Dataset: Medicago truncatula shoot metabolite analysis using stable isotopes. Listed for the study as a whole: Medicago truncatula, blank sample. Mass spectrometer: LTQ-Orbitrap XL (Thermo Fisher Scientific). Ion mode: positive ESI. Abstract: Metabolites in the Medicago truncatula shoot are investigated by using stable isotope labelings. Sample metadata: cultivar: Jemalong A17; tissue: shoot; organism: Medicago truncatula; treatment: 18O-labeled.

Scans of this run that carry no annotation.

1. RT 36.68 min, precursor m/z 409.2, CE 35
237.2 ... 2,
289.2 ... 100,
290.2 ... 3,
317.3 ... 5,
319.1 ... 10,
331.1 ... 2,
337.3 ... 2,
349.3 ... 3,
350.4 ... 5,
379.3 ... 11,
390.4 ... 10,
391.3 ... 8,
399.5 ... 2

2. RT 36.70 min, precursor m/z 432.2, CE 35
263.1 ... 4,
267.1 ... 5,
281.2 ... 8,
369.3 ... 6,
387.2 ... 100,
388.2 ... 14

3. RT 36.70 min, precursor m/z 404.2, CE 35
369.2 ... 2,
387.1 ... 100

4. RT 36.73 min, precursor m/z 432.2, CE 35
263.1 ... 4,
267.2 ... 4,
281.1 ... 8,
369.2 ... 6,
387.2 ... 100,
388.2 ... 16

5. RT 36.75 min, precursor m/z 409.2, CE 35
169.1 ... 6,
203.3 ... 5,
229.3 ... 6,
237.2 ... 5,
246.1 ... 4,
251.4 ... 8,
269.2 ... 6,
289.2 ... 100,
290.3 ... 6,
295.2 ... 7,
297.4 ... 5,
317.3 ... 14,
319.4 ... 34,
335.3 ... 5,
337.3 ... 6,
338.2 ... 5,
349.4 ... 17,
350.4 ... 6,
351.3 ... 15,
379.2 ... 12,
390.4 ... 36,
391.4 ... 39

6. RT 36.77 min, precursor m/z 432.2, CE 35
263.1 ... 3,
267.1 ... 5,
281.2 ... 10,
369.4 ... 6,
387.1 ... 100

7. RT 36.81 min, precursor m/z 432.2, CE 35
263.1 ... 2,
267.1 ... 5,
281.1 ... 9,
369.2 ... 7,
387.1 ... 100

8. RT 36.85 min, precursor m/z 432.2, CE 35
267.2 ... 3,
281.2 ... 9,
369.2 ... 7,
387.1 ... 100,
414.2 ... 2,
415.3 ... 2

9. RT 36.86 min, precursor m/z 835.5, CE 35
314.4 ... 9,
335.6 ... 19,
454.5 ... 9,
488.4 ... 8,
561.6 ... 10,
562.4 ... 15,
574.5 ... 29,
575.5 ... 8,
591.4 ... 8,
592.3 ... 40,
707.2 ... 12,
746.0 ... 17,
767.6 ... 16,
772.6 ... 8,
775.4 ... 16,
790.7 ... 11,
799.6 ... 10,
800.6 ... 17,
803.7 ... 9,
816.9 ... 43,
817.6 ... 41,
818.4 ... 100

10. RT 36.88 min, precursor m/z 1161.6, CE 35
323.9 ... 21,
455.1 ... 81,
570.4 ... 83,
601.3 ... 45,
632.6 ... 34,
759.5 ... 62,
771.4 ... 31,
831.0 ... 7,
851.6 ... 69,
853.5 ... 26,
866.1 ... 11,
880.6 ... 37,
929.3 ... 47,
969.6 ... 34,
995.6 ... 14,
997.8 ... 26,
1098.6 ... 18,
1101.6 ... 100,
1117.9 ... 20,
1129.5 ... 16,
1142.2 ... 41,
1142.9 ... 21

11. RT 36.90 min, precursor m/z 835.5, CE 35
262.4 ... 23,
313.2 ... 46,
335.4 ... 24,
336.3 ... 19,
561.5 ... 19,
562.5 ... 21,
574.5 ... 83,
575.4 ... 33,
591.4 ... 32,
592.2 ... 38,
637.8 ... 20,
693.9 ... 31,
706.0 ... 28,
716.7 ... 29,
746.4 ... 36,
775.3 ... 20,
789.3 ... 28,
790.1 ... 27,
799.7 ... 34,
800.8 ... 42,
817.4 ... 100,
818.4 ... 67

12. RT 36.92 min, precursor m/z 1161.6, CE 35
507.3 ... 55,
509.4 ... 13,
798.2 ... 15,
851.1 ... 16,
883.2 ... 18,
901.5 ... 21,
933.7 ... 28,
953.6 ... 29,
963.4 ... 53,
969.1 ... 12,
987.1 ... 38,
997.6 ... 100,
998.6 ... 30,
1006.3 ... 24,
1075.7 ... 28,
1100.8 ... 64,
1101.5 ... 55,
1121.3 ... 19,
1125.2 ... 36,
1128.6 ... 38,
1138.8 ... 66,
1143.6 ... 82

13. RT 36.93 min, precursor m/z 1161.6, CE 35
507.4 ... 18,
564.0 ... 29,
734.4 ... 30,
930.5 ... 44,
982.6 ... 30,
997.5 ... 100,
998.7 ... 98,
1000.6 ... 18,
1039.8 ... 69,
1056.4 ... 33,
1099.5 ... 70,
1102.5 ... 39,
1111.8 ... 30,
1131.0 ... 33,
1144.6 ... 98

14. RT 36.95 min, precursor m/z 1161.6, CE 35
430.2 ... 17,
703.3 ... 23,
711.2 ... 26,
889.0 ... 19,
984.8 ... 34,
1014.4 ... 25,
1015.7 ... 28,
1097.7 ... 39,
1098.6 ... 13,
1100.7 ... 60,
1101.8 ... 100,
1107.6 ... 72,
1117.4 ... 74,
1142.9 ... 70,
1143.7 ... 43

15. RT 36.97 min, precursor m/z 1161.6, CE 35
447.2 ... 11,
509.6 ... 26,
533.8 ... 12,
788.8 ... 37,
820.8 ... 9,
832.4 ... 10,
852.8 ... 15,
894.3 ... 24,
927.6 ... 25,
956.5 ... 25,
963.5 ... 17,
991.7 ... 19,
998.0 ... 8,
999.2 ... 20,
1015.8 ... 32,
1031.1 ... 38,
1053.3 ... 23,
1063.5 ... 45,
1093.0 ... 74,
1102.6 ... 9,
1126.4 ... 18,
1147.0 ... 100

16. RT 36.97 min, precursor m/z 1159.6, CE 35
445.1 ... 33,
488.8 ... 55,
507.4 ... 100,
596.1 ... 71,
612.7 ... 35,
622.3 ... 21,
636.3 ... 15,
675.3 ... 16,
793.8 ... 18,
832.5 ... 32,
859.1 ... 31,
961.4 ... 33,
976.7 ... 83,
977.8 ... 15,
983.5 ... 19,
995.5 ... 31,
997.7 ... 52,
1012.1 ... 21,
1078.3 ... 47,
1087.5 ... 36,
1099.5 ... 49,
1115.4 ... 63

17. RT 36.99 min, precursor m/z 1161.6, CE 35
507.2 ... 49,
509.3 ... 29,
731.3 ... 38,
764.6 ... 28,
817.5 ... 43,
821.4 ... 35,
879.3 ... 31,
902.0 ... 73,
977.1 ... 26,
980.5 ... 33,
998.2 ... 100,
1017.8 ... 43,
1034.2 ... 41,
1080.4 ... 53,
1097.6 ... 36,
1100.0 ... 67,
1101.7 ... 31,
1117.4 ... 44,
1125.3 ... 28,
1128.3 ... 79,
1129.3 ... 31,
1143.0 ... 73

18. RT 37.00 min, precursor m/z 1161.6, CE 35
399.3 ... 28,
447.4 ... 11,
507.3 ... 12,
509.3 ... 57,
510.3 ... 21,
550.3 ... 31,
650.5 ... 14,
699.5 ... 22,
865.1 ... 52,
1000.9 ... 24,
1002.5 ... 7,
1015.3 ... 11,
1033.2 ... 21,
1045.7 ... 32,
1057.8 ... 20,
1062.7 ... 7,
1092.7 ... 41,
1101.9 ... 13,
1126.1 ... 100,
1129.5 ... 14,
1130.3 ... 30,
1143.3 ... 15

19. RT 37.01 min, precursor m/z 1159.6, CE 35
415.3 ... 52,
427.9 ... 54,
445.4 ... 36,
479.6 ... 24,
489.0 ... 86,
507.3 ... 41,
508.4 ... 23,
595.4 ... 37,
642.4 ... 25,
799.7 ... 38,
801.7 ... 64,
873.1 ... 56,
994.0 ... 83,
995.6 ... 68,
996.2 ... 34,
996.8 ... 26,
997.6 ... 100,
1013.7 ... 94,
1096.5 ... 48,
1099.6 ... 55,
1127.5 ... 38,
1141.7 ... 91

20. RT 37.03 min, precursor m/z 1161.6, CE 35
351.5 ... 38,
427.2 ... 24,
468.3 ... 18,
507.5 ... 77,
509.5 ... 53,
511.0 ... 16,
525.6 ... 48,
544.2 ... 14,
750.1 ... 20,
751.3 ... 24,
840.0 ... 20,
955.3 ... 30,
968.4 ... 21,
997.7 ... 49,
998.5 ... 100,
999.7 ... 21,
1017.5 ... 21,
1045.4 ... 12,
1077.7 ... 23,
1101.3 ... 97,
1106.6 ... 19,
1116.0 ... 58

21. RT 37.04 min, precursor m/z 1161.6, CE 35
417.4 ... 12,
432.4 ... 10,
489.4 ... 8,
493.1 ... 18,
526.6 ... 15,
591.3 ... 11,
805.3 ... 10,
833.3 ... 13,
866.6 ... 18,
877.4 ... 9,
944.8 ... 100,
971.5 ... 20,
999.0 ... 29,
999.8 ... 16,
1000.6 ... 15,
1013.7 ... 35,
1014.3 ... 18,
1030.2 ... 15,
1078.0 ... 12,
1098.2 ... 13,
1101.5 ... 56,
1145.7 ... 17

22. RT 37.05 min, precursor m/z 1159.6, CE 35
331.2 ... 28,
415.3 ... 25,
507.1 ... 41,
509.4 ... 41,
522.4 ... 35,
717.4 ... 48,
747.0 ... 41,
806.3 ... 28,
850.9 ... 39,
910.8 ... 38,
995.5 ... 58,
997.6 ... 87,
1013.4 ... 25,
1028.5 ... 24,
1052.5 ... 30,
1060.8 ... 47,
1075.8 ... 30,
1086.3 ... 30,
1099.0 ... 41,
1119.2 ... 100,
1127.7 ... 34,
1141.2 ... 27

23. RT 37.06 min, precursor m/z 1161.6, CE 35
425.5 ... 84,
568.9 ... 31,
571.1 ... 59,
583.4 ... 57,
589.1 ... 68,
590.2 ... 28,
591.1 ... 51,
727.1 ... 45,
728.5 ... 60,
729.2 ... 85,
747.1 ... 42,
748.1 ... 34,
803.2 ... 83,
804.3 ... 62,
805.2 ... 66,
821.1 ... 100,
822.1 ... 41,
823.2 ... 52,
927.1 ... 83,
928.1 ... 43,
929.1 ... 57,
978.9 ... 29

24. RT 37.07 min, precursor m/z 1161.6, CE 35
443.3 ... 27,
448.3 ... 24,
490.3 ... 18,
583.6 ... 11,
679.8 ... 37,
711.4 ... 27,
731.7 ... 29,
748.4 ... 23,
809.3 ... 12,
823.1 ... 53,
852.3 ... 100,
929.5 ... 21,
997.6 ... 24,
998.5 ... 22,
1017.4 ... 19,
1031.2 ... 22,
1034.9 ... 39,
1085.2 ... 64,
1140.8 ... 14,
1142.5 ... 29,
1144.1 ... 12,
1156.3 ... 29

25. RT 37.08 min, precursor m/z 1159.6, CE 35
507.2 ... 68,
508.5 ... 37,
643.3 ... 51,
711.2 ... 31,
849.6 ... 38,
909.7 ... 38,
934.6 ... 81,
940.1 ... 60,
987.3 ... 35,
994.4 ... 34,
1013.4 ... 89,
1015.8 ... 31,
1032.3 ... 41,
1048.4 ... 100,
1059.5 ... 35,
1076.0 ... 66,
1078.6 ... 32,
1082.3 ... 46,
1091.3 ... 71,
1112.5 ... 35,
1127.9 ... 61,
1141.9 ... 51

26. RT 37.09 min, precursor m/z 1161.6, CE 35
417.3 ... 32,
511.7 ... 50,
545.9 ... 37,
674.3 ... 21,
681.3 ... 34,
714.0 ... 89,
795.7 ... 48,
815.4 ... 28,
852.7 ... 35,
983.3 ... 49,
998.6 ... 21,
999.4 ... 46,
1001.3 ... 41,
1018.9 ... 47,
1034.6 ... 40,
1059.5 ... 38,
1063.7 ... 100,
1079.3 ... 100,
1103.7 ... 99,
1108.4 ... 51,
1118.8 ... 36,
1123.6 ... 75

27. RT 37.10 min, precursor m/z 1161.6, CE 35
425.4 ... 69,
570.3 ... 30,
571.1 ... 39,
583.4 ... 56,
589.0 ... 68,
590.4 ... 40,
591.2 ... 34,
727.2 ... 41,
729.1 ... 100,
746.9 ... 66,
748.1 ... 32,
749.0 ... 40,
803.2 ... 80,
804.4 ... 46,
805.3 ... 65,
821.2 ... 86,
822.1 ... 39,
823.1 ... 65,
927.0 ... 68,
928.1 ... 45,
929.1 ... 75,
997.0 ... 41

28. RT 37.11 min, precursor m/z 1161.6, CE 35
405.5 ... 36,
425.4 ... 45,
571.3 ... 47,
591.1 ... 91,
601.2 ... 37,
729.2 ... 66,
749.3 ... 40,
758.4 ... 42,
767.1 ... 64,
805.2 ... 37,
822.6 ... 100,
928.8 ... 55,
951.9 ... 30,
963.2 ... 40,
998.5 ... 35,
999.7 ... 46,
1016.8 ... 37,
1018.0 ... 35,
1018.6 ... 31,
1028.1 ... 45,
1101.5 ... 43,
1140.3 ... 36

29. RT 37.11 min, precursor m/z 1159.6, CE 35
417.1 ... 24,
595.5 ... 46,
597.3 ... 22,
680.9 ... 72,
705.1 ... 27,
765.4 ... 45,
792.5 ... 22,
851.5 ... 30,
960.3 ... 38,
972.1 ... 37,
996.2 ... 30,
998.1 ... 37,
1013.3 ... 32,
1015.6 ... 100,
1055.2 ... 34,
1058.3 ... 74,
1094.8 ... 48,
1099.4 ... 76,
1101.6 ... 38,
1115.6 ... 46,
1122.8 ... 24,
1124.0 ... 28

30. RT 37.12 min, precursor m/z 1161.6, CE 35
518.1 ... 38,
521.6 ... 63,
716.3 ... 64,
786.6 ... 61,
795.3 ... 68,
807.2 ... 24,
813.8 ... 13,
912.9 ... 17,
944.4 ... 44,
953.6 ... 70,
998.3 ... 18,
1017.2 ... 53,
1033.4 ... 28,
1061.6 ... 76,
1063.5 ... 69,
1101.2 ... 34,
1103.8 ... 30,
1109.3 ... 100,
1129.8 ... 35,
1133.2 ... 70

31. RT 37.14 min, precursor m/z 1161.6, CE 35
425.4 ... 76,
569.0 ... 40,
571.0 ... 47,
583.4 ... 79,
589.0 ... 57,
591.1 ... 40,
727.3 ... 43,
728.3 ... 33,
729.2 ... 86,
746.9 ... 64,
749.0 ... 34,
803.3 ... 100,
804.5 ... 56,
805.4 ... 56,
820.6 ... 32,
821.2 ... 69,
822.1 ... 39,
823.2 ... 77,
927.1 ... 96,
928.2 ... 54,
929.1 ... 66,
997.1 ... 37

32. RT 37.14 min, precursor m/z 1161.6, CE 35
395.2 ... 30,
406.5 ... 18,
425.5 ... 66,
491.7 ... 19,
551.5 ... 17,
570.9 ... 46,
583.5 ... 21,
588.7 ... 16,
590.6 ... 29,
729.3 ... 33,
805.0 ... 49,
811.1 ... 20,
823.2 ... 54,
929.3 ... 88,
981.5 ... 20,
985.1 ... 16,
999.1 ... 60,
1016.9 ... 15,
1017.9 ... 25,
1097.9 ... 25,
1099.0 ... 100,
1142.7 ... 16

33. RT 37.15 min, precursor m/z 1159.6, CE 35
571.4 ... 15,
595.7 ... 30,
655.0 ... 46,
659.4 ... 35,
763.4 ... 21,
773.2 ... 43,
791.6 ... 100,
809.6 ... 17,
831.6 ... 86,
850.6 ... 31,
881.5 ... 28,
999.3 ... 15,
1015.8 ... 81,
1040.7 ... 32,
1059.7 ... 58,
1087.7 ... 39,
1099.7 ... 37,
1119.5 ... 83,
1127.4 ... 81,
1133.1 ... 51,
1138.7 ... 30,
1140.5 ... 33

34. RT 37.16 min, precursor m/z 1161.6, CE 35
427.4 ... 21,
558.9 ... 14,
574.3 ... 24,
575.2 ... 9,
853.2 ... 37,
906.7 ... 40,
937.1 ... 50,
944.2 ... 20,
998.8 ... 26,
999.7 ... 53,
1013.5 ... 22,
1021.8 ... 26,
1031.6 ... 8,
1049.4 ... 23,
1059.8 ... 94,
1074.4 ... 20,
1077.0 ... 20,
1103.6 ... 45,
1118.9 ... 6,
1130.7 ... 100,
1144.3 ... 66,
1146.6 ... 9

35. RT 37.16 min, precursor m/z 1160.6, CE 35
541.7 ... 44,
614.6 ... 16,
724.4 ... 23,
900.3 ... 11,
963.9 ... 50,
1014.8 ... 26,
1038.6 ... 64,
1047.7 ... 35,
1055.7 ... 26,
1061.6 ... 52,
1078.1 ... 100,
1120.0 ... 31

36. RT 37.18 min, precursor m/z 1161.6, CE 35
405.3 ... 36,
425.3 ... 96,
569.0 ... 39,
571.1 ... 51,
583.5 ... 67,
589.1 ... 69,
590.2 ... 34,
591.0 ... 41,
727.3 ... 39,
729.1 ... 88,
747.1 ... 52,
803.3 ... 89,
804.3 ... 47,
805.2 ... 96,
821.0 ... 100,
822.1 ... 50,
823.1 ... 58,
927.1 ... 82,
928.2 ... 48,
929.1 ... 100,
979.0 ... 40,
997.0 ... 48

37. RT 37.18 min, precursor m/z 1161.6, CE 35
445.1 ... 65,
583.5 ... 80,
596.5 ... 39,
727.0 ... 48,
732.7 ... 58,
756.1 ... 57,
804.9 ... 92,
805.6 ... 42,
811.7 ... 38,
822.6 ... 39,
823.2 ... 47,
929.0 ... 67,
981.1 ... 42,
998.6 ... 70,
1006.5 ... 100,
1016.1 ... 88,
1033.3 ... 43,
1045.9 ... 50,
1100.1 ... 72,
1102.6 ... 40,
1131.3 ... 46,
1143.4 ... 65

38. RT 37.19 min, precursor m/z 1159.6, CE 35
377.2 ... 21,
523.0 ... 20,
524.2 ... 9,
584.7 ... 9,
643.6 ... 27,
761.7 ... 10,
791.7 ... 19,
851.0 ... 18,
889.3 ... 9,
915.5 ... 9,
920.3 ... 14,
923.4 ... 13,
997.6 ... 12,
1015.5 ... 63,
1041.5 ... 12,
1055.3 ... 18,
1059.6 ... 43,
1086.4 ... 100,
1087.4 ... 18,
1094.1 ... 9,
1099.4 ... 50,
1112.7 ... 11

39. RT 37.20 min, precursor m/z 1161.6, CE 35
526.3 ... 7,
573.2 ... 41,
765.7 ... 64,
795.2 ... 14,
860.8 ... 33,
871.1 ... 40,
973.7 ... 31,
975.7 ... 65,
985.5 ... 31,
997.1 ... 26,
1016.9 ... 62,
1058.5 ... 59,
1078.4 ... 67,
1102.4 ... 33,
1103.5 ... 18,
1106.0 ... 46,
1112.4 ... 100,
1119.4 ... 10

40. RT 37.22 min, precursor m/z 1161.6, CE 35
425.3 ... 96,
569.1 ... 28,
571.1 ... 44,
583.4 ... 66,
589.0 ... 60,
591.1 ... 51,
727.2 ... 40,
728.5 ... 66,
729.2 ... 55,
747.0 ... 53,
748.9 ... 28,
803.2 ... 100,
804.5 ... 65,
805.4 ... 59,
821.1 ... 93,
822.3 ... 51,
823.2 ... 47,
927.1 ... 91,
928.2 ... 46,
929.1 ... 77,
979.1 ... 33,
997.1 ... 46

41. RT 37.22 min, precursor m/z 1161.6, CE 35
350.8 ... 40,
425.5 ... 27,
523.2 ... 17,
551.6 ... 28,
571.4 ... 18,
583.2 ... 49,
729.1 ... 18,
748.8 ... 33,
769.5 ... 27,
805.5 ... 65,
815.9 ... 17,
832.0 ... 20,
924.1 ... 18,
929.0 ... 19,
997.4 ... 46,
999.5 ... 56,
1016.5 ... 16,
1017.6 ... 25,
1058.8 ... 41,
1101.3 ... 49,
1127.6 ... 17,
1149.5 ... 100

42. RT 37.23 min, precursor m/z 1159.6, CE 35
336.5 ... 21,
377.2 ... 24,
529.5 ... 23,
549.2 ... 57,
582.9 ... 39,
602.4 ... 69,
623.9 ... 26,
643.0 ... 58,
747.5 ... 93,
791.5 ... 49,
851.5 ... 100,
853.6 ... 55,
946.1 ... 35,
966.7 ... 22,
1015.5 ... 80,
1086.3 ... 33,
1090.5 ... 44,
1099.5 ... 31,
1114.8 ... 76,
1115.9 ... 32,
1140.5 ... 39,
1141.9 ... 82

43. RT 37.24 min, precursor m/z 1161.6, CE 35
408.3 ... 4,
420.4 ... 2,
467.5 ... 5,
525.3 ... 10,
662.8 ... 18,
702.7 ... 8,
807.3 ... 11,
908.0 ... 4,
998.6 ... 20,
1016.4 ... 15,
1085.3 ... 18,
1101.8 ... 4,
1102.7 ... 13,
1103.6 ... 100,
1127.6 ... 9,
1130.8 ... 7,
1131.4 ... 6,
1136.6 ... 25,
1145.8 ... 21

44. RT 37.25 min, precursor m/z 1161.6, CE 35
425.4 ... 66,
569.1 ... 35,
571.1 ... 57,
583.4 ... 55,
589.1 ... 76,
591.1 ... 42,
727.2 ... 49,
729.1 ... 82,
747.1 ... 35,
802.8 ... 33,
803.4 ... 70,
804.3 ... 32,
805.3 ... 72,
821.1 ... 100,
822.2 ... 39,
823.1 ... 67,
927.1 ... 88,
928.1 ... 41,
929.1 ... 50,
979.1 ... 26,
996.8 ... 26,
997.7 ... 27

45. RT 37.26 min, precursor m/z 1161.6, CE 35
547.2 ... 21,
560.7 ... 4,
572.4 ... 8,
617.7 ... 11,
791.6 ... 42,
812.4 ... 10,
890.9 ... 7,
955.6 ... 11,
968.7 ... 17,
981.1 ... 16,
997.6 ... 11,
1090.7 ... 50,
1101.7 ... 29,
1102.6 ... 55,
1126.0 ... 100

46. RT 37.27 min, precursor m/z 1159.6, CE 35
506.9 ... 34,
658.8 ... 23,
659.5 ... 15,
688.4 ... 30,
749.7 ... 68,
761.7 ... 37,
768.2 ... 46,
777.7 ... 54,
816.4 ... 25,
825.6 ... 11,
841.6 ... 69,
850.8 ... 18,
879.5 ... 19,
947.3 ... 61,
1013.5 ... 25,
1085.8 ... 16,
1087.8 ... 100,
1093.6 ... 24,
1099.5 ... 34,
1113.1 ... 52,
1114.6 ... 24,
1141.7 ... 20

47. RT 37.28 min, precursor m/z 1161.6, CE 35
503.8 ... 20,
509.2 ... 25,
635.2 ... 21,
696.4 ... 12,
699.4 ... 46,
845.2 ... 11,
855.6 ... 58,
1040.5 ... 19,
1078.6 ... 27,
1103.3 ... 98,
1120.1 ... 45,
1125.2 ... 100,
1134.6 ... 67,
1145.4 ... 59

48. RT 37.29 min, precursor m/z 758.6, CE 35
270.2 ... 24,
307.1 ... 25,
366.7 ... 25,
391.4 ... 26,
478.5 ... 29,
479.5 ... 30,
496.5 ... 51,
502.7 ... 73,
503.5 ... 28,
560.7 ... 28,
585.4 ... 42,
599.4 ... 52,
616.5 ... 35,
637.6 ... 28,
651.0 ... 34,
654.5 ... 33,
697.4 ... 32,
713.4 ... 38,
716.3 ... 27,
738.8 ... 33,
739.4 ... 100,
740.2 ... 48

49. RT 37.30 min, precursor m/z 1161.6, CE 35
569.5 ... 25,
582.7 ... 26,
630.3 ... 25,
660.1 ... 36,
728.7 ... 19,
806.9 ... 18,
820.9 ... 40,
852.3 ... 46,
879.0 ... 27,
969.5 ... 21,
997.8 ... 52,
1014.5 ... 32,
1028.4 ... 28,
1061.3 ... 19,
1080.6 ... 44,
1088.8 ... 36,
1092.7 ... 37,
1100.2 ... 26,
1101.3 ... 33,
1115.4 ... 49,
1125.2 ... 100,
1131.5 ... 48

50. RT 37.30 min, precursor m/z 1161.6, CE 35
493.5 ... 52,
683.5 ... 21,
774.8 ... 17,
791.3 ... 29,
840.1 ... 29,
849.9 ... 76,
882.3 ... 60,
910.8 ... 50,
970.6 ... 65,
997.9 ... 12,
999.0 ... 18,
1014.2 ... 37,
1015.5 ... 52,
1032.4 ... 50,
1087.8 ... 100,
1102.6 ... 60,
1115.3 ... 27,
1143.5 ... 22

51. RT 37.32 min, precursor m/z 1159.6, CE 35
392.4 ... 13,
552.8 ... 35,
562.0 ... 42,
615.6 ... 13,
659.5 ... 9,
726.9 ... 22,
733.1 ... 64,
761.7 ... 19,
788.2 ... 28,
814.6 ... 9,
849.7 ... 27,
872.3 ... 48,
880.5 ... 30,
961.7 ... 9,
994.5 ... 34,
1025.5 ... 21,
1041.8 ... 15,
1074.3 ... 11,
1087.7 ... 22,
1099.4 ... 100,
1111.4 ... 8,
1141.6 ... 12

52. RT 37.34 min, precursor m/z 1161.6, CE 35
465.3 ... 8,
561.3 ... 45,
599.1 ... 14,
661.5 ... 30,
663.1 ... 13,
715.0 ... 40,
792.6 ... 26,
804.6 ... 15,
805.2 ... 14,
883.5 ... 33,
901.6 ... 33,
911.1 ... 18,
951.8 ... 30,
1012.6 ... 8,
1070.8 ... 46,
1076.6 ... 31,
1084.7 ... 24,
1099.7 ... 13,
1101.7 ... 33,
1117.9 ... 8,
1143.7 ... 100

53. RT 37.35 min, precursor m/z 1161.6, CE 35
507.2 ... 39,
524.5 ... 37,
607.3 ... 50,
622.9 ... 45,
758.4 ... 20,
776.6 ... 36,
856.5 ... 31,
906.7 ... 8,
964.1 ... 49,
996.8 ... 59,
998.7 ... 100,
1029.3 ... 88,
1076.8 ... 21,
1102.6 ... 48,
1114.5 ... 19,
1117.0 ... 36

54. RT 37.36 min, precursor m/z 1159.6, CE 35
507.5 ... 57,
552.3 ... 21,
585.7 ... 26,
597.1 ... 14,
611.3 ... 10,
623.3 ... 22,
691.3 ... 7,
703.7 ... 37,
851.3 ... 10,
873.2 ... 8,
953.7 ... 21,
1012.7 ... 6,
1038.2 ... 75,
1040.1 ... 29,
1073.7 ... 21,
1086.5 ... 49,
1099.7 ... 46,
1113.3 ... 24,
1120.0 ... 69,
1130.2 ... 30,
1131.2 ... 100,
1139.7 ... 7

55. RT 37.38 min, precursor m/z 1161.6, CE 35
382.4 ... 24,
527.1 ... 24,
562.6 ... 14,
578.5 ... 30,
677.7 ... 37,
718.5 ... 75,
723.5 ... 14,
778.4 ... 6,
828.9 ... 18,
845.2 ... 20,
930.2 ... 27,
945.2 ... 13,
999.6 ... 21,
1047.3 ... 56,
1076.4 ... 59,
1085.6 ... 54,
1092.4 ... 100,
1096.4 ... 54,
1098.4 ... 22,
1101.4 ... 33,
1115.7 ... 25,
1142.3 ... 24

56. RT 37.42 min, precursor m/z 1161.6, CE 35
490.3 ... 92,
788.8 ... 93,
848.7 ... 32,
855.6 ... 26,
867.4 ... 8,
888.3 ... 29,
969.6 ... 14,
978.8 ... 100,
996.5 ... 43,
1029.6 ... 20,
1144.5 ... 38

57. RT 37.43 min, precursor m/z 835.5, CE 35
243.4 ... 14,
313.4 ... 24,
314.5 ... 17,
335.2 ... 15,
336.4 ... 18,
539.4 ... 13,
562.3 ... 15,
573.6 ... 20,
574.6 ... 44,
575.5 ... 21,
591.1 ... 27,
592.4 ... 48,
666.9 ... 13,
691.8 ... 22,
692.9 ... 31,
693.9 ... 24,
694.8 ... 12,
782.3 ... 20,
799.3 ... 15,
800.4 ... 23,
817.0 ... 67,
818.3 ... 100

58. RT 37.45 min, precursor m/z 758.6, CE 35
309.0 ... 20,
347.5 ... 19,
369.5 ... 22,
381.3 ... 32,
386.3 ... 26,
496.3 ... 100,
497.5 ... 37,
502.7 ... 65,
581.1 ... 21,
607.0 ... 20,
614.4 ... 21,
615.3 ... 40,
617.6 ... 55,
618.6 ... 21,
658.7 ... 20,
697.6 ... 35,
699.4 ... 42,
703.4 ... 22,
724.4 ... 20,
727.1 ... 27,
739.5 ... 24,
740.3 ... 68

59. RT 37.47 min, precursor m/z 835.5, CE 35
313.4 ... 49,
335.6 ... 19,
529.2 ... 16,
555.3 ... 22,
561.4 ... 26,
562.2 ... 28,
573.6 ... 19,
574.5 ... 48,
578.6 ... 17,
592.3 ... 42,
655.6 ... 15,
691.5 ... 16,
692.7 ... 26,
711.4 ... 23,
758.7 ... 20,
775.6 ... 17,
776.4 ... 26,
789.7 ... 21,
796.9 ... 15,
800.4 ... 26,
817.7 ... 100,
818.5 ... 61

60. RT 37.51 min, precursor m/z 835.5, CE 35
313.6 ... 42,
336.4 ... 31,
524.9 ... 20,
539.3 ... 24,
561.2 ... 31,
562.4 ... 38,
573.4 ... 28,
574.5 ... 24,
575.6 ... 23,
592.4 ... 80,
674.0 ... 27,
692.3 ... 34,
694.2 ... 18,
707.0 ... 19,
775.5 ... 16,
789.6 ... 35,
790.9 ... 45,
791.7 ... 32,
799.4 ... 24,
803.8 ... 30,
817.4 ... 100,
818.3 ... 83

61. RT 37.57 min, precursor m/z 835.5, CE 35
262.5 ... 21,
335.4 ... 26,
336.4 ... 38,
398.5 ... 22,
465.3 ... 28,
539.3 ... 31,
561.2 ... 51,
574.2 ... 88,
575.5 ... 43,
591.7 ... 38,
592.5 ... 100,
609.7 ... 28,
749.8 ... 30,
764.2 ... 20,
769.0 ... 25,
770.0 ... 21,
775.2 ... 54,
782.4 ... 22,
791.1 ... 38,
800.5 ... 26,
817.3 ... 67,
818.3 ... 99

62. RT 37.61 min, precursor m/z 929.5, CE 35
405.5 ... 24,
423.3 ... 21,
424.5 ... 26,
425.4 ... 94,
426.5 ... 32,
568.4 ... 17,
569.3 ... 12,
570.3 ... 28,
571.0 ... 79,
572.2 ... 11,
581.4 ... 8,
583.3 ... 100,
584.3 ... 25,
585.3 ... 12,
601.3 ... 21,
602.5 ... 7,
727.2 ... 15,
728.2 ... 61,
729.2 ... 89,
730.3 ... 11,
747.2 ... 11,
748.3 ... 19

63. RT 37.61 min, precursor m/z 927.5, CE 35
365.2 ... 13,
405.4 ... 20,
423.3 ... 59,
425.5 ... 91,
551.4 ... 16,
569.0 ... 82,
570.8 ... 47,
581.5 ... 64,
582.8 ... 49,
583.5 ... 76,
589.1 ... 31,
599.3 ... 22,
601.3 ... 31,
726.3 ... 31,
727.1 ... 100,
728.7 ... 45,
729.3 ... 30,
745.0 ... 41,
747.1 ... 40,
780.8 ... 26,
842.4 ... 29,
909.7 ... 18
